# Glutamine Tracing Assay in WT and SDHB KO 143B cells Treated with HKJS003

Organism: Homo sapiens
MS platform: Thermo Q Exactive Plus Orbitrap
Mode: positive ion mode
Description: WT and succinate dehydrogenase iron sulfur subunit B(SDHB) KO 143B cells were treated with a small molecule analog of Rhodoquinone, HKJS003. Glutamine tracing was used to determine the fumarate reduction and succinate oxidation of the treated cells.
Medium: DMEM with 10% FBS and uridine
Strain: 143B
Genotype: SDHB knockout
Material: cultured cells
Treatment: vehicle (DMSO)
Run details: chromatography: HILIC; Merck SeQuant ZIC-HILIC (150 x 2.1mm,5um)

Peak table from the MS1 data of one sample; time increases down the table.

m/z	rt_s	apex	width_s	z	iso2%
380.132	577	5.9e4	13	-	-
118.082	577	5.9e4	136	-	-
248.088	577	4.8e4	13	-	-
253.093	577	4.8e4	16	-	-
185.184	577	4.1e4	19	-	-
416.861	578	4.1e5	14	-	-
336.894	578	3.1e5	19	-	-
338.076	578	3.0e5	11	-	-
146.980	578	2.3e5	94	-	-
98.985	578	2.0e5	20	-	-
140.011	578	1.3e5	19	-	-
279.992	578	9.9e4	17	-	-
81.034	578	5.8e4	13	-	-
105.104	578	5.6e4	19	-	-
196.961	578	5.2e4	11	-	-
133.060	578	5.2e4	30	-	-
272.053	578	4.9e4	16	-	-
660.910	578	4.5e4	10	-	-
116.011	578	4.1e4	9	-	-
278.064	578	3.9e4	17	-	-
280.163	578	3.4e4	32	-	-
202.144	578	3.1e4	13	-	-
101.060	578	2.9e4	12	-	-
142.159	578	2.7e4	11	-	-
134.027	580	4.5e5	13	-	-
224.072	580	4.0e5	13	-	-
109.029	580	3.3e5	13	-	-
280.990	580	1.8e5	14	-	-
461.919	580	1.7e5	19	-	-
638.928	580	7.9e4	14	-	-
474.949	580	7.9e4	14	1	59
377.969	580	6.8e4	13	-	-
398.953	580	6.0e4	14	-	-
310.098	580	5.7e4	27	-	-
312.105	580	5.3e4	46	-	-
297.243	580	4.7e4	65	-	-
70.049	580	3.4e4	13	-	-
129.055	580	3.3e4	13	-	-
320.021	581	4.6e5	16	-	-
278.994	581	3.7e5	16	-	-
267.065	581	3.3e5	13	-	-
290.146	581	3.1e5	13	-	-
322.016	581	1.9e5	14	-	-
321.018	581	1.1e5	14	-	-
378.966	581	1.1e5	14	-	-
261.031	581	5.3e4	16	-	-
239.069	581	5.2e4	13	-	-
207.005	581	3.9e4	11	-	-
168.102	581	2.7e4	26	-	-
262.140	583	3.1e5	13	-	-
376.971	583	2.6e5	14	-	-
460.824	583	7.1e4	14	-	-
160.043	583	5.5e4	22	-	-
218.943	583	4.9e4	13	-	-
222.112	583	4.8e4	17	-	-
235.005	583	4.4e4	11	-	-
267.039	583	4.4e4	19	-	-
118.090	583	4.1e4	16	-	-
120.091	583	3.3e4	33	-	-
400.949	583	3.0e4	9	-	-
396.861	584	5.9e4	17	-	-
120.966	584	5.3e4	20	-	-
536.374	584	2.4e4	12	-	-
306.095	586	1.8e5	22	-	-
283.019	586	1.6e5	23	-	-
304.162	586	1.5e5	13	-	-
358.876	586	1.4e5	22	-	-
184.048	586	8.5e4	13	-	-
258.663	586	7.9e4	20	-	-
414.884	586	7.9e4	20	-	-
310.087	586	7.4e4	74	-	-
91.055	586	6.2e4	58	-	-
133.125	586	5.7e4	16	-	-
428.037	586	4.4e4	20	-	-
171.005	586	4.1e4	10	-	-
243.027	587	3.4e5	17	-	-
261.037	587	1.8e5	14	-	-
298.116	587	9.6e4	13	-	-
357.934	587	8.9e4	24	-	-
314.120	587	7.9e4	10	-	-
225.016	587	5.8e4	14	-	-
292.103	587	4.4e4	10	-	-
333.300	587	3.7e4	22	-	-
132.066	587	3.7e4	23	-	-
165.102	587	2.9e4	14	-	-
182.118	587	2.7e4	13	-	-
316.127	588	4.4e5	10	-	-
310.113	588	1.9e5	12	-	-
313.123	588	1.3e5	12	-	-
297.120	588	1.2e5	12	-	-
311.110	588	1.2e5	12	-	-
380.858	588	7.3e4	10	-	-
167.082	588	5.7e4	87	-	-
182.081	588	4.7e4	50	-	-
144.175	588	3.2e4	11	-	-
119.090	590	4.1e5	194	-	-
219.005	590	8.5e4	12	-	-
293.099	590	4.5e4	26	-	-
237.016	590	4.5e4	9	-	-
138.103	590	3.3e4	29	-	-
